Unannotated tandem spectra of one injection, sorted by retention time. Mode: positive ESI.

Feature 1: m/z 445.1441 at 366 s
Major	199.087, 229.097, 257.093
Moderate	171.091, 229.061, 241.060, 355.155, 383.149
Minor	169.075, 183.092, 185.107, 189.066, 211.086, 259.071, 345.117, 399.147, 427.140, 445.149

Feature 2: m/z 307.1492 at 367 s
Major	289.143
Moderate	175.039, 271.132
Minor	187.038, 201.054

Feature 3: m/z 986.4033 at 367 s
Major	255.113
Moderate	191.081, 200.094, 273.087, 283.107, 284.115, 301.116, 423.144, 441.155, 455.169, 473.181, 474.188, 509.199
Minor	213.102, 234.113, 255.075, 256.117, 285.121, 395.150, 397.130, 442.158, 491.192

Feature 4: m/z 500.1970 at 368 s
Major	256.094, 456.214, 500.204
Minor	331.086, 359.079

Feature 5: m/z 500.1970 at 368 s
Major	256.095
Moderate	84.960, 248.969, 287.095, 313.074, 359.080
Minor	81.070, 109.064, 127.050, 129.069, 131.086, 145.101, 173.093, 184.089, 199.113, 201.127, 257.098, 259.100, 269.086, 312.110, 348.154, 358.977

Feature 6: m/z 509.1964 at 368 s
Major	473.182, 474.190, 509.203
Moderate	191.081, 255.113, 283.107, 423.144, 441.155, 455.171
Minor	200.094, 255.078, 273.086, 284.116, 285.123, 301.118, 491.193

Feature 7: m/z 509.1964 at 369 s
Major	255.113
Moderate	191.081, 200.094, 213.103, 283.107, 284.116, 423.145, 441.156
Minor	56.050, 120.045, 285.123, 301.118, 367.119, 395.148, 397.129, 455.172, 473.181, 474.190, 491.190

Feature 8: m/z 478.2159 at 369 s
Major	234.112
Moderate	159.117, 199.112, 201.127, 227.106, 245.117, 376.190, 416.221, 434.232, 460.211, 478.222
Minor	93.070, 183.117, 185.096, 338.137, 442.201

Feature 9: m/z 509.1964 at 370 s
Major	255.113
Moderate	191.081, 200.094, 213.102, 283.107, 284.115, 301.118, 423.145, 441.154
Minor	120.044, 255.076, 273.085, 285.121, 367.118, 395.147, 397.128, 473.182, 474.189, 491.191

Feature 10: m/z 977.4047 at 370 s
Major	456.215, 500.204
Moderate	256.094
Minor	457.218, 501.206

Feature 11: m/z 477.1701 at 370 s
Major	197.107, 225.102, 415.176, 460.174
Moderate	191.082, 200.094, 213.102, 234.112, 269.128, 270.099, 330.123, 371.150, 397.166, 459.167
Minor	156.081, 192.066, 197.071, 201.127, 227.110, 231.077, 241.097, 245.118, 269.092, 271.109, 287.102, 369.171, 415.141, 416.177, 433.149, 441.156

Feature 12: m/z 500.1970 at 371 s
Major	256.094, 456.213
Moderate	359.080, 500.204
Minor	213.102, 331.083, 377.090

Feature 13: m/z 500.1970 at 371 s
Major	256.094
Moderate	84.959, 185.105, 213.103, 287.095, 313.074, 359.079
Minor	56.964, 93.069, 119.050, 129.071, 131.084, 133.100, 143.086, 149.044, 168.082, 171.116, 176.986, 183.115, 184.089, 199.113, 201.097, 203.068, 203.970, 228.078, 228.984, 235.112, 248.972, 251.071, 255.092, 259.103, 269.083, 290.138, 295.067, 331.085

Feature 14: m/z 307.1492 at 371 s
Major	289.144
Moderate	175.039, 271.132
Minor	187.038, 189.055, 201.054

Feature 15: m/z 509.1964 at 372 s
Major	473.181, 509.201
Moderate	255.113, 273.088, 283.108, 284.117, 423.145, 441.155, 455.169, 474.188, 491.193
Minor	189.065, 191.080, 200.092, 255.075, 285.125, 301.116, 397.131, 429.154, 442.158

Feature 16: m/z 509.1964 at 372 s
Major	255.113
Moderate	191.081, 200.094, 213.102, 284.115, 301.118, 423.145, 441.155, 474.188
Minor	120.042, 189.067, 223.086, 241.062, 255.076, 273.087, 283.109, 285.124, 367.118, 395.151, 397.129, 427.177, 473.182

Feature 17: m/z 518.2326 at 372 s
Major	440.172
Moderate	213.102, 500.229, 518.239
Minor	228.076

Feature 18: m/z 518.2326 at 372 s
Major	185.108, 213.103
Moderate	228.076

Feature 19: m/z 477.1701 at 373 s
Major	197.107, 415.175, 477.176
Moderate	191.081, 200.094, 225.103, 269.128, 371.150, 397.166, 459.165, 460.173
Minor	192.066, 197.069, 199.084, 213.103, 227.110, 231.075, 234.112, 241.096, 245.115, 269.090, 270.099, 271.107, 287.102, 330.123, 376.189, 387.180, 390.098, 415.135, 416.177, 433.152, 441.155, 447.177

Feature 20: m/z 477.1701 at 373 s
Major	197.108
Moderate	191.081, 200.094, 213.103, 225.102, 270.100
Minor	156.081, 227.112, 234.112, 241.097, 269.128, 287.102

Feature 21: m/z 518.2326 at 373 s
Major	185.108, 213.102
Moderate	228.076

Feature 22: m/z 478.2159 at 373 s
Major	234.112, 245.117
Moderate	159.116, 198.110, 199.111, 201.127, 227.106, 416.178, 416.221, 434.231, 460.211, 478.222
Minor	93.070, 157.102, 171.116, 183.117, 185.095, 197.107, 225.103, 226.105, 338.137, 372.155, 376.191, 398.167, 442.200, 460.169, 461.178

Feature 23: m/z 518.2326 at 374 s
Major	440.171
Moderate	213.103, 500.228
Minor	518.239

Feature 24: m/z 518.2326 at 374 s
Major	185.107, 213.102
Moderate	228.076

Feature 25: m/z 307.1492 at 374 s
Major	289.143
Moderate	175.039, 271.133
Minor	187.038, 189.054

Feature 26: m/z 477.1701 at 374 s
Major	197.107, 415.176, 477.176
Moderate	191.080, 200.094, 225.102, 269.128, 371.150, 460.174
Minor	192.065, 199.088, 199.113, 201.102, 213.102, 227.113, 231.079, 234.113, 241.097, 245.117, 261.086, 270.098, 271.107, 287.101, 330.122, 369.170, 376.189, 377.081, 389.087, 390.096, 397.165, 415.141, 416.220, 433.145, 441.153, 447.174, 459.168

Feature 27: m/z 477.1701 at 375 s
Major	197.107
Moderate	191.081, 200.094, 213.102, 270.099
Minor	156.080, 199.114, 225.103, 227.110, 234.110, 241.096, 269.128, 287.102, 397.163

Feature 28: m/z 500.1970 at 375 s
Major	256.095
Moderate	359.080, 456.214
Minor	213.102, 331.084, 377.090

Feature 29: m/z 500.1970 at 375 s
Major	84.960, 185.108, 256.094, 287.096, 313.072
Moderate	203.974, 213.101, 228.075, 248.971, 259.102, 269.084, 331.086, 359.079
Minor	69.034, 81.070, 85.962, 91.055, 95.048, 98.975, 108.056, 109.961, 119.084, 159.075, 159.118, 169.034, 175.979, 190.054, 197.999, 199.113, 240.074, 241.085, 242.993, 246.991, 257.092, 272.059, 334.105

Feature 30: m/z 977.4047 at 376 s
Major	256.095, 456.213, 500.203
Minor	223.107, 298.105, 457.214, 501.211, 977.406

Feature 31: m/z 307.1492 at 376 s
Major	289.144
Moderate	175.039, 271.133
Minor	187.039, 201.054

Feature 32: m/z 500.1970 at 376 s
Major	456.214
Moderate	256.095, 377.089, 418.117
Minor	223.107, 440.174, 457.213

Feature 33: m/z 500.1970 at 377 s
Major	256.095
Moderate	359.080, 456.213, 500.203
Minor	213.103, 331.085, 377.089, 457.211

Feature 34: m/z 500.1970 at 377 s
Major	84.959, 185.107, 256.094, 287.094, 313.076
Moderate	119.084, 148.039, 149.062, 203.969, 204.980, 213.103, 245.083, 248.972, 257.087, 265.056, 269.088, 331.080, 359.081
Minor	93.070, 120.059, 135.041, 142.079, 144.100, 173.070, 226.030, 227.074, 228.074, 230.996, 238.083, 258.991, 259.097, 260.975, 271.101, 274.982, 288.093, 373.305

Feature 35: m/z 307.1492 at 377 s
Major	289.144
Moderate	175.039, 271.132
Minor	187.039

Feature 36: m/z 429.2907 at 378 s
Major	79.053, 146.058, 169.062, 223.112, 270.036, 331.092
Moderate	77.035, 122.110, 139.042, 335.043, 377.154, 411.300

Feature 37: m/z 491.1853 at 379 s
Major	285.123, 455.171
Moderate	213.102, 257.128, 427.175, 473.181
Minor	185.108, 241.060

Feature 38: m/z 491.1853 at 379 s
Major	183.092, 185.108, 257.128
Moderate	185.071, 197.108, 213.102, 225.101, 284.118, 427.176
Minor	58.065, 70.066, 167.061, 168.079, 171.055, 182.083, 184.077, 199.049, 209.071, 211.085, 213.065, 241.059, 285.123

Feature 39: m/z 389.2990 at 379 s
Major	371.294
Moderate	127.112, 135.081, 215.177, 273.220, 353.284
Minor	95.086, 111.081, 149.097, 159.118, 173.135, 189.160, 203.181, 213.164, 217.194, 235.207, 243.175, 255.206, 277.211, 291.234, 299.237, 303.229, 309.258, 335.274, 372.300

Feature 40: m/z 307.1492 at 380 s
Major	289.144
Moderate	175.039, 271.133
Minor	189.055

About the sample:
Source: Penicillium atrosanguineum
Instrument: 6545 Q-TOF LC/MS
Preparation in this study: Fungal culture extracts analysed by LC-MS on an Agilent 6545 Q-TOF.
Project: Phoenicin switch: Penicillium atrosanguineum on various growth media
